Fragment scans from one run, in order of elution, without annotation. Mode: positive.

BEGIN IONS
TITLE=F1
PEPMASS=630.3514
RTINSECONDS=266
229.152 100
230.155 14
187.105 11
215.100 5
END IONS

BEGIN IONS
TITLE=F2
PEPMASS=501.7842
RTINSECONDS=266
229.154 100
383.227 55
213.159 54
185.161 36
136.075 33
217.130 28
245.128 23
286.173 19
155.082 19
186.166 14
END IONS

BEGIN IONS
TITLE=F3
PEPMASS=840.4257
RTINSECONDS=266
350.148 100
513.209 95
229.153 74
612.277 60
514.210 30
322.160 25
159.088 19
351.150 18
613.277 17
840.431 17
END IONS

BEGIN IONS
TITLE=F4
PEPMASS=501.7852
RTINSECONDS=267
229.154 100
383.226 53
185.162 50
245.126 45
213.158 40
286.176 29
399.201 23
217.132 20
230.157 20
136.073 18
END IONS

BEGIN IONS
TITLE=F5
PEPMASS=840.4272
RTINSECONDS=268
229.155 100
350.148 68
513.211 64
612.278 29
514.219 22
351.149 19
322.154 18
230.160 15
613.280 15
496.175 11
END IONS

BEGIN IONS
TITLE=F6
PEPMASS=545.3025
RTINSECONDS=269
383.227 100
201.122 90
229.153 87
173.126 58
300.190 41
286.175 21
384.232 20
399.198 19
245.127 16
217.131 14
END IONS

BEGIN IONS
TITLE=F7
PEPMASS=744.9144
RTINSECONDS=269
229.154 100
437.202 41
550.284 19
409.205 17
230.155 15
438.199 10
551.289 8
169.128 7
607.302 6
686.406 6
END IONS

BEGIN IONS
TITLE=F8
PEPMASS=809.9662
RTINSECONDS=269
360.188 100
361.193 24
263.138 15
229.151 14
459.265 11
228.133 7
200.139 6
362.189 5
550.288 5
104.074 5
END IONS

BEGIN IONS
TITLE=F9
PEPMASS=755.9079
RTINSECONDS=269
229.153 100
230.158 38
755.912 27
437.201 27
550.284 23
310.213 13
607.292 13
409.207 12
339.126 12
263.148 11
END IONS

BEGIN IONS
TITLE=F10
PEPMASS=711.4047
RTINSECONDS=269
344.181 100
227.103 24
640.360 21
496.314 19
345.179 19
641.364 12
323.172 11
229.153 11
583.321 9
187.107 9
END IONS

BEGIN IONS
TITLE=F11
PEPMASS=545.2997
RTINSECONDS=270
229.153 100
383.227 97
201.122 92
173.127 66
300.190 58
384.230 27
286.174 24
245.129 20
399.201 19
155.080 14
END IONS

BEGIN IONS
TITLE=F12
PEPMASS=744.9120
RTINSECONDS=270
229.152 100
437.201 57
550.284 26
409.206 20
230.154 19
551.290 10
169.133 10
607.310 9
338.134 9
438.206 8
END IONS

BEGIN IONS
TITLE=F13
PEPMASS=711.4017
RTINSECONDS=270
344.181 100
227.100 24
640.364 24
392.197 21
345.181 19
496.313 16
211.140 12
187.105 8
229.114 8
584.327 8
END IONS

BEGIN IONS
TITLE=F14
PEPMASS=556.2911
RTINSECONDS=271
201.121 100
173.128 75
229.153 43
300.188 41
235.141 25
136.071 22
383.229 16
542.268 12
255.165 11
217.123 10
END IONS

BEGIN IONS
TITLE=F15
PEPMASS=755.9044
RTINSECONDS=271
229.153 100
437.202 26
550.286 22
755.903 16
230.158 14
607.314 12
438.201 12
360.185 9
409.203 9
686.409 8
END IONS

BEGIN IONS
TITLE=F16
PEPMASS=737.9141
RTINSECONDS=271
229.152 100
215.136 14
230.157 10
187.141 9
330.170 7
429.224 6
245.111 6
439.289 5
559.290 5
263.135 3
END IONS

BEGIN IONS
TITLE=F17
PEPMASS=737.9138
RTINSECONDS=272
229.152 100
187.141 15
215.134 14
230.157 11
429.226 7
439.273 7
737.907 7
187.104 7
312.155 6
231.164 6
END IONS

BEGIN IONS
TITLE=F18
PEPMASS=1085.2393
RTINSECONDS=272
409.169 100
970.030 100
1085.233 89
1082.539 71
244.130 71
969.039 52
1051.498 52
1057.913 52
959.382 49
905.445 49
END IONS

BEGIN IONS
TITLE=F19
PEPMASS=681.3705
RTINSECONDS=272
229.152 100
230.156 21
360.186 9
522.270 9
211.149 6
453.251 6
521.313 6
357.223 6
217.075 6
213.164 6
END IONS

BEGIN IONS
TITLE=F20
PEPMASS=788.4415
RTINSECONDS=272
229.154 100
215.136 18
187.144 15
230.155 10
530.270 10
439.293 7
784.836 6
368.137 6
542.313 6
317.159 5
END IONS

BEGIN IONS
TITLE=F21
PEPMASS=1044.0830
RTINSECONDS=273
245.110 100
827.422 34
828.436 18
373.171 13
246.117 12
829.431 10
583.314 5
1044.089 4
247.114 3
584.328 3
END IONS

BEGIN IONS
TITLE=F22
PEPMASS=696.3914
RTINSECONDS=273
245.112 100
200.139 32
583.322 24
228.133 20
246.112 11
455.262 10
342.173 9
584.322 9
427.271 6
472.287 5
END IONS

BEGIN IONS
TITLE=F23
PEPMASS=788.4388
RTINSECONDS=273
229.152 100
187.141 28
215.136 20
230.152 18
788.443 13
439.292 7
188.143 6
531.269 6
431.204 6
231.165 6
END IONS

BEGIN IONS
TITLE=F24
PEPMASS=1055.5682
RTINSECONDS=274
245.112 100
827.434 33
828.439 24
246.115 20
583.324 13
1055.568 9
373.167 8
829.413 7
904.490 7
829.448 6
END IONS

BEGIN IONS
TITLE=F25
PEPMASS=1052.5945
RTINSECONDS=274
245.111 100
827.430 42
828.435 17
246.111 16
373.172 8
647.296 8
1044.067 6
926.507 5
583.296 5
322.134 5
END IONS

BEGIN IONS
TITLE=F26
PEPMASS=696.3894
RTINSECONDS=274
245.111 100
200.138 29
583.323 26
228.131 18
246.115 12
584.327 9
455.261 7
342.178 6
314.183 4
325.184 4
END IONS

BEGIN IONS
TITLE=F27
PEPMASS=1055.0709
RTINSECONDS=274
245.111 100
827.433 33
246.116 19
828.440 17
1055.085 13
904.478 10
829.432 8
373.171 8
926.500 7
583.333 7
END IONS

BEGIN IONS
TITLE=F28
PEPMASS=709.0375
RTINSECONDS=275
200.138 100
228.132 33
245.109 30
306.150 14
175.110 12
104.050 10
229.136 10
155.117 9
633.656 9
326.176 9
END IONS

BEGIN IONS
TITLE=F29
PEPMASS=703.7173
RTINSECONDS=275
245.111 100
200.138 61
228.133 29
583.320 22
246.115 21
175.108 14
631.323 10
171.150 8
342.182 8
306.145 8
END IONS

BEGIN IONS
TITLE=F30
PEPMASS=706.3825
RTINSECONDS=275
200.135 100
245.109 73
228.133 39
175.103 19
183.108 13
199.139 13
631.295 10
171.151 10
104.054 8
155.116 8
END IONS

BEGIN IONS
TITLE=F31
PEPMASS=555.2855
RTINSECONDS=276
120.079 100
223.106 82
219.148 42
227.100 35
247.142 29
326.169 24
471.223 21
245.127 18
121.083 12
318.178 10
END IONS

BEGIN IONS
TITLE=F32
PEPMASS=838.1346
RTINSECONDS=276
245.113 100
583.317 18
653.348 13
654.358 10
827.427 8
246.113 7
373.170 6
584.318 5
624.374 5
455.258 5
END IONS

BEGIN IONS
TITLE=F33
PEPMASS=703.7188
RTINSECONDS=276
245.112 100
200.139 41
228.137 38
583.329 15
641.366 12
455.269 12
229.151 12
201.144 10
246.113 10
176.111 10
END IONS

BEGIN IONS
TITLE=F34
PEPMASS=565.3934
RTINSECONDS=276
565.393 100
120.079 14
219.148 11
247.143 7
217.132 7
227.100 6
547.401 4
175.113 4
245.123 4
223.107 3
END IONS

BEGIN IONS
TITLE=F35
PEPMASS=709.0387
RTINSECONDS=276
200.138 100
228.130 49
245.110 35
633.322 14
183.148 13
584.328 13
455.266 12
183.120 11
583.324 11
355.153 9
END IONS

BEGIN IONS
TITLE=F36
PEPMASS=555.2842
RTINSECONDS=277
120.079 100
223.104 61
219.149 44
326.167 27
224.102 18
227.102 17
245.128 12
247.143 12
217.132 11
471.218 11
END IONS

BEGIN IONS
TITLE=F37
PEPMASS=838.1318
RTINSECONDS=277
245.112 100
246.115 15
653.363 14
583.324 12
654.358 10
584.317 8
827.441 7
86.094 7
373.175 6
455.260 6
END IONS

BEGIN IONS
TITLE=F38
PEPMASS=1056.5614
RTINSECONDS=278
245.110 100
1053.562 36
827.438 34
1052.553 28
1054.562 27
828.442 22
647.307 22
322.139 18
373.170 14
583.331 14
END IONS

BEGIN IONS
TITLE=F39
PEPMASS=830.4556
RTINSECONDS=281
322.140 100
647.307 57
228.133 48
175.106 46
200.138 45
583.317 45
421.211 21
580.834 15
584.323 15
323.146 15
END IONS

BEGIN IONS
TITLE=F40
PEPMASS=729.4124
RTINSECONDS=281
344.180 100
200.137 61
227.100 36
583.330 36
228.132 33
345.180 26
584.324 14
229.133 12
455.265 12
326.171 9
END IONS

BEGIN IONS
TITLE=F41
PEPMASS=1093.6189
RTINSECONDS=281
344.181 100
926.499 50
927.501 23
345.181 19
472.243 9
928.510 8
1093.616 7
585.330 6
583.315 5
929.500 5
END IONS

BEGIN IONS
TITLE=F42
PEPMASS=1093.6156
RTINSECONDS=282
344.178 100
926.497 45
927.496 26
345.181 16
1025.580 9
472.242 7
928.498 7
454.226 6
585.325 5
535.319 5
END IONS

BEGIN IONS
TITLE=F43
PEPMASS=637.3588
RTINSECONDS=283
243.168 100
244.171 22
229.152 21
187.105 12
343.172 5
357.248 4
218.123 4
371.145 4
581.411 4
86.097 4
END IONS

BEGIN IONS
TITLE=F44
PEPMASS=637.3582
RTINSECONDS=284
243.166 100
187.104 19
244.170 18
229.156 16
146.113 10
230.156 7
129.107 6
335.184 6
341.181 6
459.720 6
END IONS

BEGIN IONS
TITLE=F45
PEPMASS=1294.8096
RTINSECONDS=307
835.528 100
836.531 46
837.531 13
888.533 12
831.578 11
830.571 10
429.255 9
424.300 6
893.484 6
889.534 5
END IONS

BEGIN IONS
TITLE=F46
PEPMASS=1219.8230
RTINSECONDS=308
813.547 100
814.550 55
389.266 50
353.244 19
815.553 14
390.269 12
407.276 9
371.255 9
795.537 7
354.247 5
END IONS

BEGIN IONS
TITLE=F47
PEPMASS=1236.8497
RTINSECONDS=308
424.306 100
813.556 33
830.581 32
425.310 27
831.585 17
814.560 17
389.269 11
835.536 8
353.247 5
832.586 5
END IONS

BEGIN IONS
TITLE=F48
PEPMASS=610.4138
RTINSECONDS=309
353.244 100
389.266 54
371.256 45
354.248 29
335.234 24
390.266 18
372.260 16
245.152 12
271.169 11
336.235 7
END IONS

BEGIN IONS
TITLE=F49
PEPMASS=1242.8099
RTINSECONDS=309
835.529 100
836.532 54
429.258 53
424.303 24
425.305 23
837.531 18
447.269 15
430.265 13
831.572 9
426.309 8
END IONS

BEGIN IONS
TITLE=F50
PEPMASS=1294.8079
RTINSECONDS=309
835.532 100
836.534 45
837.538 14
424.304 12
888.538 11
429.260 10
830.578 10
831.582 10
832.579 6
889.541 5
END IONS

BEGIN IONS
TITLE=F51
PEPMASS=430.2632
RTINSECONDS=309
430.262 100
159.116 20
354.249 19
353.242 18
361.178 15
227.143 14
241.160 14
183.113 12
108.087 11
175.113 10
END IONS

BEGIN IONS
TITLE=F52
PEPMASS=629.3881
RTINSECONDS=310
429.263 100
353.246 92
223.093 72
447.270 46
225.070 43
371.262 40
225.110 33
426.248 27
123.041 25
481.242 21
END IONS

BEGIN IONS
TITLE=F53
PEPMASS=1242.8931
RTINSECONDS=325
817.582 100
426.320 98
818.588 54
834.609 51
427.322 27
835.615 24
373.273 18
819.591 13
839.568 8
355.262 5
END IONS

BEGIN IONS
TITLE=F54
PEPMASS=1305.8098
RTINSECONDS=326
897.523 100
840.562 60
898.529 56
839.562 54
489.233 48
899.519 42
491.234 24
841.563 21
900.522 15
490.236 12
END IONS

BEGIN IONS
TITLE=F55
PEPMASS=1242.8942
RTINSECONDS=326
817.577 100
426.317 89
818.581 54
834.604 48
835.607 28
427.321 23
373.270 15
819.581 14
839.561 7
836.607 6
END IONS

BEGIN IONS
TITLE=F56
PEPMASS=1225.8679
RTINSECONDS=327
817.580 100
373.271 57
818.583 53
355.260 16
374.274 14
819.586 14
799.567 13
391.282 8
800.573 7
356.263 4
END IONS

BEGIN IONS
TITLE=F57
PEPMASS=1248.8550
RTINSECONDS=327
839.556 100
840.559 50
431.273 34
818.581 30
427.320 27
426.317 26
819.584 20
841.559 19
835.604 14
817.574 14
END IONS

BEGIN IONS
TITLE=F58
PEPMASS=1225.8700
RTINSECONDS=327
817.580 100
373.271 57
818.583 53
355.260 15
819.586 15
374.274 15
799.570 14
391.282 8
800.574 7
356.264 4
END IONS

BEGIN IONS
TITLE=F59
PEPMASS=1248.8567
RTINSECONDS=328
839.558 100
840.563 60
431.273 49
426.316 38
818.581 38
427.320 36
819.585 28
841.568 16
432.278 15
835.607 15
END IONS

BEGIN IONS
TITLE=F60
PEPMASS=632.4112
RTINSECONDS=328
355.258 100
373.270 42
356.263 17
431.274 12
465.251 9
374.276 9
245.149 5
357.273 5
338.254 4
428.762 4
END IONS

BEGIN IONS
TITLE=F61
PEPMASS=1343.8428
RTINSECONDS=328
839.563 100
840.564 44
841.562 16
529.255 3
430.297 3
838.576 2
1248.867 2
END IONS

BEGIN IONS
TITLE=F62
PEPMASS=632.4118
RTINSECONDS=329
355.262 100
373.273 34
356.261 20
431.271 19
374.276 13
465.258 7
223.093 6
623.410 6
447.238 5
337.252 4
END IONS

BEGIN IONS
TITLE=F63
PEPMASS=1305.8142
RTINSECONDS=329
897.520 100
898.527 51
489.232 51
839.566 50
899.517 41
840.567 38
841.567 24
900.527 22
491.232 17
490.235 10
END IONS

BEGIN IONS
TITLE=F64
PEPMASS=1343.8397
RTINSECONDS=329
839.562 100
840.564 56
839.632 24
841.570 16
840.630 12
529.251 6
431.276 4
209.115 4
937.589 4
185.165 4
END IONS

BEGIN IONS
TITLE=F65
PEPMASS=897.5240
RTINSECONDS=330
489.235 100
491.231 33
490.240 24
431.271 19
432.282 8
332.155 6
453.278 5
453.236 5
840.582 4
197.128 4
END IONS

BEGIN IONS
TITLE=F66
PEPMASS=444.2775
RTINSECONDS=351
444.273 100
141.004 61
145.107 46
135.080 43
125.027 42
227.134 38
157.036 34
256.039 34
123.042 32
123.113 32
END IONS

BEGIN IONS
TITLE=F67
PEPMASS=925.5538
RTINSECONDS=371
503.250 100
922.018 74
505.248 58
504.257 41
445.289 39
923.018 18
501.265 12
506.251 10
446.305 8
387.290 6
END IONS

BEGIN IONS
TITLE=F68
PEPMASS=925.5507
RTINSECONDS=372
503.249 100
504.252 46
505.246 43
922.014 36
445.288 25
446.297 14
923.018 13
506.256 9
501.258 6
503.178 4
END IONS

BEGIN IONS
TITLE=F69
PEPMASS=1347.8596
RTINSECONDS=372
503.245 100
925.557 41
505.244 31
504.254 30
926.545 22
445.287 14
869.601 11
928.562 11
927.564 10
868.572 9
END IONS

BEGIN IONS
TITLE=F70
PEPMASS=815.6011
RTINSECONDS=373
369.276 100
387.286 60
370.279 25
388.290 14
337.252 9
405.296 4
357.274 3
184.076 3
389.294 3
229.149 3
END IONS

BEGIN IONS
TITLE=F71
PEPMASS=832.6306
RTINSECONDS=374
387.287 100
369.278 54
388.292 24
445.290 23
405.305 20
440.340 20
437.191 13
370.284 10
184.072 8
406.300 8
END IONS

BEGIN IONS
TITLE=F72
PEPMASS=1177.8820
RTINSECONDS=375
785.585 100
357.274 74
786.588 56
375.285 37
358.277 18
787.591 15
376.288 10
767.576 9
393.295 6
768.579 5
END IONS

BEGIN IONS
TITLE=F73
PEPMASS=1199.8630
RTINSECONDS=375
807.574 100
415.280 92
808.577 58
416.283 24
809.580 14
433.292 14
417.286 4
434.293 3
END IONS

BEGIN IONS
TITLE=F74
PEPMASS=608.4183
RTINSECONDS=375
357.277 100
358.279 28
449.253 10
215.174 8
339.264 7
467.265 7
450.254 6
359.273 5
431.240 5
195.140 4
END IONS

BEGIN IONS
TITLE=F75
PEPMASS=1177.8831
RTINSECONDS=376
785.586 100
357.274 95
786.589 66
375.285 49
358.277 26
787.591 17
376.288 13
767.574 12
393.295 7
768.578 7
END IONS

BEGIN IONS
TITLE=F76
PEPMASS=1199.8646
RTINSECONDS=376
415.279 100
807.573 92
808.576 48
416.283 26
433.290 15
809.579 14
434.294 4
417.286 3
810.587 2
END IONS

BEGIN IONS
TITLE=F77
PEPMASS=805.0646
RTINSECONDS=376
415.278 100
416.282 19
433.288 17
357.274 9
410.323 6
608.917 4
608.413 3
434.290 2
375.283 2
END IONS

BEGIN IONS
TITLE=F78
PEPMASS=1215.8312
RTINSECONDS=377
823.538 100
824.540 50
431.258 29
825.533 9
432.261 6
433.253 3
END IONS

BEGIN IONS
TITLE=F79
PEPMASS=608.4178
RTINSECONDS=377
357.277 100
358.280 29
449.263 12
339.265 8
275.192 7
359.287 7
467.264 6
450.262 6
412.268 5
608.422 5
END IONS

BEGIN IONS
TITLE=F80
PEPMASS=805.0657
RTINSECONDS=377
415.278 100
416.282 18
433.289 15
357.278 7
410.324 4
608.417 3
375.285 3
608.920 2
358.279 2
434.290 2
END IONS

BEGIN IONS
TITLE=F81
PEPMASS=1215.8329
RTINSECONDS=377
823.537 100
824.543 53
431.251 31
825.550 17
432.253 9
1215.828 4
826.540 4
433.253 2
END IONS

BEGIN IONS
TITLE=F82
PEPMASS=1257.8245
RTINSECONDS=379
473.236 100
475.233 28
474.240 26
865.526 17
867.524 9
866.532 9
476.235 4
829.555 4
868.530 3
471.222 2
END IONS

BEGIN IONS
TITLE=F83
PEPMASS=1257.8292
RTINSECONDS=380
473.239 100
475.240 22
474.245 22
865.537 17
471.220 13
866.545 11
472.229 7
864.531 7
867.535 5
476.239 5
END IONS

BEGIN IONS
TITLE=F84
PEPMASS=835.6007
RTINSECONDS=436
429.294 100
184.071 84
430.301 39
447.316 27
431.186 12
432.179 8
372.295 8
390.313 7
153.053 7
415.180 7
END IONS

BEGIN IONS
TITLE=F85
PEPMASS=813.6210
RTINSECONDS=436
371.293 100
184.071 68
372.293 27
341.162 13
389.300 13
339.266 11
390.296 11
243.206 9
403.188 9
251.117 9
END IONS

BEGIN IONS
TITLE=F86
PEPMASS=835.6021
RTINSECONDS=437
429.295 100
184.073 46
430.305 30
447.300 17
372.286 5
86.099 5
431.131 5
395.209 5
427.161 5
427.213 4
END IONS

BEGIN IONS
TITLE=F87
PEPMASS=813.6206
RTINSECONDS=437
371.293 100
184.072 45
372.297 41
409.167 8
323.274 8
268.118 6
132.989 6
289.213 6
389.309 6
209.150 6
END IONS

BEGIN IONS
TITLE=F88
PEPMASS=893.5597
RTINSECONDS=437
487.253 100
489.247 29
488.257 19
490.261 9
239.117 8
185.117 8
385.135 7
470.313 7
279.056 6
457.176 6
END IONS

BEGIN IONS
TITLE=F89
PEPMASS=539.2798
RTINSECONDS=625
282.279 100
283.280 22
299.304 15
123.041 13
281.294 13
237.108 9
125.061 8
137.094 8
195.098 7
251.123 7
END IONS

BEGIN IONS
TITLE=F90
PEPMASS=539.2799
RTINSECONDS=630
282.275 100
299.302 17
283.282 16
181.082 12
281.294 12
195.100 9
193.078 7
279.124 7
209.074 7
295.148 6
END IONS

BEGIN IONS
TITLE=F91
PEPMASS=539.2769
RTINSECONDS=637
282.276 100
283.281 35
281.295 26
299.303 21
195.097 19
123.040 17
209.079 13
253.103 12
265.099 11
137.057 10
END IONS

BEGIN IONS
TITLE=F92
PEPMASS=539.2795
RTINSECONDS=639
282.275 100
281.294 22
283.280 22
123.041 9
299.301 9
235.127 8
237.108 8
123.116 7
211.090 7
300.312 7
END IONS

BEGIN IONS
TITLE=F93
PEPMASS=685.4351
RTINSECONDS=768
685.431 100
123.040 20
255.122 18
193.085 17
137.056 16
211.097 16
237.108 15
295.142 15
253.104 13
209.074 13
END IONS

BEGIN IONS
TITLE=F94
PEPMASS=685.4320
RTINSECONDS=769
685.437 100
123.041 11
255.118 8
281.136 8
329.161 8
369.187 8
137.055 7
237.106 7
195.097 7
297.133 6
END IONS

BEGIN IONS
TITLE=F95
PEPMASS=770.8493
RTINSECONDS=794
226.949 100
362.925 36
430.909 18
158.961 9
227.952 7
498.895 7
242.919 6
294.933 5
90.981 5
341.013 5
END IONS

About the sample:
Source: Mus musculus
MS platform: maXis
Study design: Fecal cultures were incubated with microbially conjugated bile acids (amino acid conjugates of Gly, Ile, Leu, Phe, Tyr) at three concentrations. Blanks, extraction blanks, no-sample wells and unexposed fecal samples serve as controls.
Preparation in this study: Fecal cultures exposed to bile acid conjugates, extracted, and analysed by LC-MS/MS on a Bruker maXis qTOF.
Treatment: Ile-conjugated bile acid
Material: fecal culture
Method: LC-MS maXis
Dose: 50 uM
Data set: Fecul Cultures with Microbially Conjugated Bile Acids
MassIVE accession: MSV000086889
